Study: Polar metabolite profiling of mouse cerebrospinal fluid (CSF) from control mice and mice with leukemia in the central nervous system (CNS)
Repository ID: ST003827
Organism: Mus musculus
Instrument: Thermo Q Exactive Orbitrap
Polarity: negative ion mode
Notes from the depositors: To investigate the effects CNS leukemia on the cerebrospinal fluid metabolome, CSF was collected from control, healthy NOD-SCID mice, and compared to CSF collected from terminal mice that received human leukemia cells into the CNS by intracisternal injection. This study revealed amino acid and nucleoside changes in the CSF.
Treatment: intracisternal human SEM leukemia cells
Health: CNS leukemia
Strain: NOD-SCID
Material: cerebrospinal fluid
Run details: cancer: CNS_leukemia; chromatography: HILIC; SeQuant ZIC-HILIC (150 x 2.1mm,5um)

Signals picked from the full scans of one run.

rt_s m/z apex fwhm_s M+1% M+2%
487 266.999 5.0e5 14 - -
487 295.048 5.0e5 8 - -
487 170.046 4.9e5 14 - -
487 366.997 4.6e5 8 - -
488 259.985 1.6e6 3 - -
488 421.080 1.2e6 13 - -
488 261.043 8.7e5 29 - -
488 259.978 7.1e5 6 - -
488 276.988 7.0e5 5 - -
488 345.027 6.9e5 15 - -
488 260.993 4.9e5 3 - -
488 457.085 1.3e6 13 17 -
488 356.084 1.2e6 6 - -
488 435.060 7.3e5 12 - -
488 335.209 6.5e5 15 - -
488 181.062 5.4e5 13 - -
488 387.105 5.3e5 10 - -
490 163.017 2.6e6 10 - -
490 170.994 1.3e6 13 - -
490 136.994 5.1e5 14 - -
492 335.070 1.2e6 12 - -
492 370.064 6.0e5 12 - -
492 334.064 5.7e5 8 - -
492 253.093 5.1e5 6 - -
492 224.002 5.0e5 16 - -
493 542.046 1.5e6 11 - -
493 131.018 2.3e6 37 - -
493 153.067 1.2e6 84 - -
493 376.050 1.1e6 16 - -
493 83.762 9.4e5 16 - -
493 231.032 8.0e5 9 - -
493 146.046 7.7e5 24 - -
493 354.068 6.5e5 15 - -
493 219.176 6.2e5 24 - -
493 163.044 6.1e5 8 - -
493 409.081 4.8e5 14 - -
493 95.980 4.7e5 14 - -
493 366.971 4.5e5 6 - -
494 446.991 3.6e6 13 20 -
494 290.057 1.7e6 16 - -
494 372.079 1.1e6 15 - -
494 352.057 7.6e5 16 - -
495 163.018 4.3e6 14 - -
495 335.027 2.4e6 13 - -
495 131.035 1.8e6 21 - -
495 81.046 1.5e6 35 - -
495 334.026 8.1e5 10 - -
495 98.025 7.9e5 25 - -
495 352.094 7.2e5 13 - -
495 122.025 7.0e5 35 - -
495 90.028 6.5e5 21 - -
495 134.018 5.6e5 10 - -
495 335.011 5.1e5 10 - -
496 394.081 3.6e6 10 - -
496 353.054 3.5e6 16 - -
496 353.090 2.6e6 11 18 -
496 110.025 1.5e6 51 - -
496 247.063 1.2e6 15 - -
496 161.046 9.2e5 8 - -
496 387.057 7.3e5 21 - -
496 127.021 7.3e5 14 - -
496 76.970 6.5e5 37 - -
496 178.992 6.0e5 17 - -
496 139.051 5.9e5 22 - -
496 108.000 5.8e5 14 - -
496 172.062 4.9e5 10 - -
498 126.020 2.9e6 44 - -
498 103.007 7.4e5 11 - -
498 320.063 6.3e5 18 - -
498 477.070 6.1e5 22 - -
499 395.084 6.4e5 10 - -
499 287.052 5.9e5 7 - -
500 86.025 4.8e6 24 - -
500 163.014 1.7e6 10 - -
500 249.062 1.1e6 33 - -
500 141.019 1.1e6 11 - -
500 276.988 1.0e6 4 - -
500 120.067 6.1e5 11 - -
500 386.095 6.1e5 10 - -
500 371.019 4.5e5 10 - -
501 558.999 8.4e5 5 - -
501 271.960 7.8e5 8 - -
501 507.081 6.8e5 4 - -
501 321.985 6.3e5 3 - -
501 407.084 5.9e5 17 - -
501 291.072 3.9e6 31 16 -
501 82.030 3.3e6 30 - -
501 123.056 2.5e6 65 - -
501 83.014 1.3e6 35 - -
501 162.969 1.2e6 16 - -
501 339.064 1.0e6 19 - -
501 73.029 7.2e5 22 - -
501 130.023 6.7e5 13 - -
501 166.051 6.5e5 13 - -
501 325.095 6.5e5 9 - -
501 261.073 6.4e5 15 - -
501 269.962 6.3e5 9 - -
501 135.023 6.1e5 6 - -
501 310.056 5.0e5 13 - -
501 333.063 4.8e5 6 - -
501 514.051 4.7e5 8 - -
502 273.062 1.2e6 20 - -
503 163.017 3.6e6 19 - -
503 80.917 2.8e6 19 - -
503 307.067 2.1e6 29 - -
503 184.062 6.9e5 8 - -
503 89.007 6.5e5 13 - -
503 181.062 5.9e5 8 - -
503 344.079 5.6e5 11 - -
503 130.999 5.4e5 10 - -
503 255.233 5.2e5 5 - -
504 373.070 3.4e6 10 20 -
504 393.082 1.0e6 16 - -
504 78.919 3.0e6 14 - -
504 282.976 1.1e6 6 - -
504 157.037 1.1e6 14 - -
504 280.978 1.1e6 7 - -
504 140.919 5.8e5 6 - -
504 264.061 5.0e5 10 - -
504 295.067 4.9e5 10 - -
504 100.988 4.5e5 8 - -
505 257.982 4.2e6 3 - -
506 219.051 4.0e6 14 - -
506 109.041 3.6e6 16 - -
506 345.075 2.6e6 10 25 -
506 157.062 1.7e6 11 - -
506 403.111 1.5e6 9 - -
506 121.041 1.4e6 65 - -
506 213.982 1.4e6 76 - -
506 143.035 9.6e5 14 - -
506 375.086 8.6e5 6 - -
506 156.002 7.6e5 21 - -
506 154.051 6.7e5 24 - -
506 202.049 6.7e5 8 - -
506 220.984 5.7e5 8 - -
506 411.068 5.6e5 11 - -
506 333.084 5.6e5 26 - -
506 189.041 5.3e5 21 - -
506 253.036 4.6e5 5 - -
507 167.021 5.4e6 14 - -
507 546.958 1.7e6 13 42 26
507 244.949 1.5e6 11 - -
507 224.763 1.1e6 3 - -
507 134.018 9.1e5 8 - -
507 193.035 7.6e5 6 - -
507 331.078 6.1e5 3 - -
507 403.052 5.3e5 10 - -
507 250.057 4.9e5 10 - -
507 417.068 4.6e5 5 - -
507 374.113 4.5e5 13 - -
509 163.031 5.4e6 17 - -
509 338.062 5.0e6 24 - -
509 309.053 4.0e6 20 - -
509 211.002 3.0e6 11 - -
509 214.956 2.2e6 13 - -
509 331.054 2.2e6 8 - -
509 245.044 2.2e6 9 - -
509 212.057 2.0e6 10 - -
509 418.996 1.6e6 19 - -
509 242.951 1.3e6 5 - -
509 217.049 1.2e6 10 - -
509 262.062 1.2e6 11 - -
509 367.100 1.1e6 8 - -
509 146.018 9.0e5 11 - -
509 516.038 7.7e5 14 - -
509 401.037 6.8e5 11 - -
509 356.056 5.7e5 5 - -
509 357.069 5.1e5 5 - -
509 411.080 4.7e5 5 - -
509 298.057 4.6e5 5 - -
509 525.067 4.5e5 6 - -
509 437.093 4.5e5 6 - -
511 349.040 5.1e6 13 - -
511 169.992 4.9e6 5 - -
511 249.042 4.9e6 4 - -
511 558.999 4.7e6 3 - -
511 350.975 4.2e6 4 - -
511 362.993 3.4e6 3 - -
511 465.070 2.9e6 5 - -
511 426.938 2.7e6 3 - -
511 260.993 2.7e6 3 - -
511 335.026 2.6e6 5 - -
511 371.009 2.5e6 4 - -
511 507.080 2.4e6 3 - -
511 216.954 2.3e6 6 - -
511 275.013 2.3e6 4 - -
511 333.028 2.1e6 3 - -
511 343.015 2.0e6 6 - -
511 264.073 1.9e6 4 - -
511 338.051 1.7e6 5 - -
511 337.089 1.6e6 8 - -
511 407.064 1.5e6 5 - -
511 321.985 1.4e6 3 - -
511 292.068 1.3e6 33 - -
511 273.073 1.1e6 10 - -
511 275.022 9.4e5 3 - -
511 315.036 9.2e5 14 - -
511 351.055 8.8e5 10 - -
511 331.089 8.3e5 8 - -
511 479.085 8.1e5 5 - -
511 325.042 8.1e5 6 - -
511 293.069 7.8e5 12 - -
511 301.078 7.7e5 6 - -
511 304.037 6.7e5 3 - -
511 379.070 6.0e5 3 - -
511 419.064 6.0e5 3 - -
511 301.067 5.4e5 5 - -
511 270.062 5.3e5 5 - -
511 233.047 5.1e5 5 - -
511 353.036 4.7e5 5 - -
512 515.035 4.0e6 13 - -
512 163.080 2.8e6 13 - -
512 103.000 2.2e6 10 - -
512 316.991 2.1e6 10 - -
512 506.981 1.8e6 14 - -
512 343.034 1.7e6 11 - -
512 325.024 1.4e6 9 - -
512 215.068 1.2e6 11 - -
512 371.030 1.1e6 15 - -
512 517.052 1.0e6 8 11 -
512 338.078 1.0e6 13 - -
512 457.069 9.7e5 5 - -
512 222.765 9.3e5 14 - -
512 239.020 9.0e5 6 - -
512 461.063 7.9e5 3 - -
512 359.062 7.6e5 5 - -
512 489.039 6.7e5 5 - -
512 237.062 6.0e5 5 - -
512 244.046 5.7e5 6 - -
512 255.028 5.2e5 3 - -
513 279.066 7.3e5 10 - -
514 339.074 4.7e6 11 17 -
514 263.058 4.5e6 25 - -
514 295.013 4.3e6 8 - -
514 431.051 4.0e6 7 7 -
514 489.057 1.7e6 6 - -
514 246.062 1.5e6 14 - -
514 351.003 1.4e6 11 - -
514 353.019 1.4e6 11 - -
514 365.074 1.1e6 6 - -
514 391.001 1.0e6 14 - -
514 345.068 9.7e5 6 - -
514 366.014 5.8e5 5 - -
514 376.089 5.7e5 5 - -
514 365.013 5.7e5 6 - -
515 321.046 5.3e6 18 - -
515 135.021 4.3e6 11 - -
515 162.969 2.5e6 16 - -
515 488.043 2.2e6 10 - -
515 135.047 1.9e6 8 - -
515 394.009 1.4e6 32 - -
515 308.981 1.3e6 4 - -
515 531.066 1.1e6 8 10 -
515 455.117 9.5e5 5 - -
515 91.700 8.5e5 10 - -
515 311.069 8.2e5 12 - -
515 302.052 7.9e5 19 - -
515 357.048 7.5e5 5 - -
515 352.058 7.3e5 5 - -
515 371.019 6.8e5 5 - -
515 238.049 6.7e5 8 - -
515 250.057 6.1e5 5 - -
515 343.089 6.0e5 5 - -
515 322.078 5.7e5 5 - -
515 271.959 5.6e5 8 - -
517 155.012 4.3e6 14 - -
517 135.042 2.3e6 10 - -
517 300.066 1.9e6 10 - -
517 351.094 1.5e6 11 - -
517 232.047 9.7e5 10 - -
517 338.052 8.4e5 5 - -
517 507.082 6.0e5 5 - -
517 485.064 6.0e5 3 - -
517 344.038 5.2e5 3 - -
519 134.989 4.8e6 13 - -
519 135.040 3.3e6 8 - -
519 355.052 3.2e6 16 - -
519 185.009 2.7e6 22 - -
519 347.063 1.7e6 8 - -
519 342.021 1.7e6 14 37 -
519 503.071 1.6e6 5 - -
519 354.068 1.4e6 7 - -
519 249.042 1.2e6 12 - -
519 205.036 1.2e6 8 - -
519 315.093 1.0e6 10 - -
519 343.052 9.9e5 29 - -
519 255.028 8.1e5 8 - -
519 261.073 7.6e5 6 - -
519 253.047 7.5e5 5 - -
519 304.068 7.1e5 5 - -
519 433.100 6.8e5 5 - -
519 229.959 6.8e5 5 - -
519 381.080 6.5e5 6 - -
519 327.037 5.9e5 5 - -
519 435.079 5.1e5 6 - -
519 419.997 5.0e5 3 - -
519 279.180 5.0e5 6 - -
519 399.059 4.9e5 6 - -
519 283.987 4.7e5 5 - -
520 514.051 7.1e5 6 - -
520 311.062 4.0e6 8 - -
520 135.071 2.3e6 10 - -
520 157.009 1.9e6 11 - -
520 334.058 1.6e6 9 - -
520 219.051 1.4e6 13 - -
520 326.073 1.2e6 8 - -
520 331.068 1.2e6 13 - -
520 249.062 1.2e6 6 - -
520 376.050 1.0e6 6 - -
520 286.057 9.2e5 11 - -
520 362.993 8.6e5 13 - -
520 365.073 6.7e5 8 - -
520 306.065 6.1e5 3 - -
520 373.079 6.0e5 5 - -
520 365.995 5.0e5 5 - -
520 484.095 4.8e5 5 - -
521 333.047 1.3e6 11 - -
522 88.040 5.0e6 17 - -
522 316.068 3.7e6 11 - -
522 323.079 3.1e6 10 5 -
522 322.086 1.3e6 11 - -
522 376.061 1.2e6 5 - -
522 189.041 1.0e6 8 - -
522 91.700 1.0e6 11 - -
522 467.086 9.9e5 13 - -
522 419.064 9.0e5 8 - -
522 245.039 9.0e5 5 - -
522 361.058 7.6e5 8 - -
522 366.971 7.1e5 5 - -
522 244.046 6.0e5 5 - -
522 417.068 5.1e5 5 - -
522 295.067 5.1e5 6 - -
522 321.028 4.6e5 6 - -
523 362.054 3.3e6 8 22 -
523 319.067 1.8e6 24 - -
523 113.024 1.6e6 10 - -
523 469.030 1.4e6 7 - -
523 497.024 1.3e6 6 52 -
523 371.020 1.1e6 5 - -
523 169.992 1.0e6 11 - -
523 250.057 8.5e5 6 - -
523 350.054 8.5e5 5 - -
523 277.038 7.3e5 11 - -
523 287.041 6.1e5 5 - -
523 229.959 5.5e5 5 - -
523 507.081 5.5e5 5 - -
524 351.074 3.3e6 10 6 -
524 288.041 1.4e6 6 - -
524 408.083 5.4e5 8 - -
525 406.069 4.0e6 6 - -
525 160.025 3.4e6 21 - -
525 118.051 3.2e6 21 - -
525 378.073 3.0e6 10 - -
525 375.999 2.5e6 7 25 -
525 389.054 2.1e6 5 - -
525 144.007 2.0e6 10 - -
525 193.036 1.9e6 8 - -
525 316.036 1.5e6 6 - -
525 336.058 1.5e6 5 - -
525 350.079 1.1e6 8 - -
525 481.101 9.5e5 5 - -
525 349.023 9.4e5 5 - -
525 434.076 8.8e5 5 - -
525 275.054 7.8e5 5 - -
525 364.070 7.6e5 5 - -
525 471.099 7.2e5 6 - -
525 230.067 7.1e5 10 - -
525 466.074 6.5e5 5 - -
525 376.089 6.5e5 5 - -
525 436.079 6.2e5 5 - -
525 425.075 6.2e5 6 - -
525 521.096 6.1e5 5 - -
525 246.057 5.6e5 5 - -
525 429.049 5.6e5 5 - -
525 493.100 5.5e5 6 - -
525 478.089 5.3e5 5 - -
525 424.100 5.1e5 5 - -
525 352.053 5.0e5 5 - -
525 298.057 4.5e5 5 - -
526 390.049 1.1e6 10 - -
527 345.028 3.3e6 11 7 -
527 132.868 2.7e6 19 - -
527 434.063 2.6e6 8 - -
527 479.085 2.2e6 5 - -
527 185.013 1.6e6 8 - -
527 255.015 1.5e6 13 - -
527 178.975 1.4e6 10 - -
527 226.013 1.3e6 9 - -
527 465.070 1.1e6 11 - -
527 495.080 1.1e6 14 - -
527 393.049 1.1e6 5 - -
527 289.030 1.0e6 5 - -
527 378.050 9.7e5 6 - -
527 283.056 8.5e5 5 - -
527 274.057 8.2e5 5 - -
527 372.051 8.1e5 3 - -
527 392.064 8.0e5 5 - -
527 257.031 7.3e5 5 - -
527 236.078 6.2e5 10 - -
527 299.023 6.2e5 5 - -
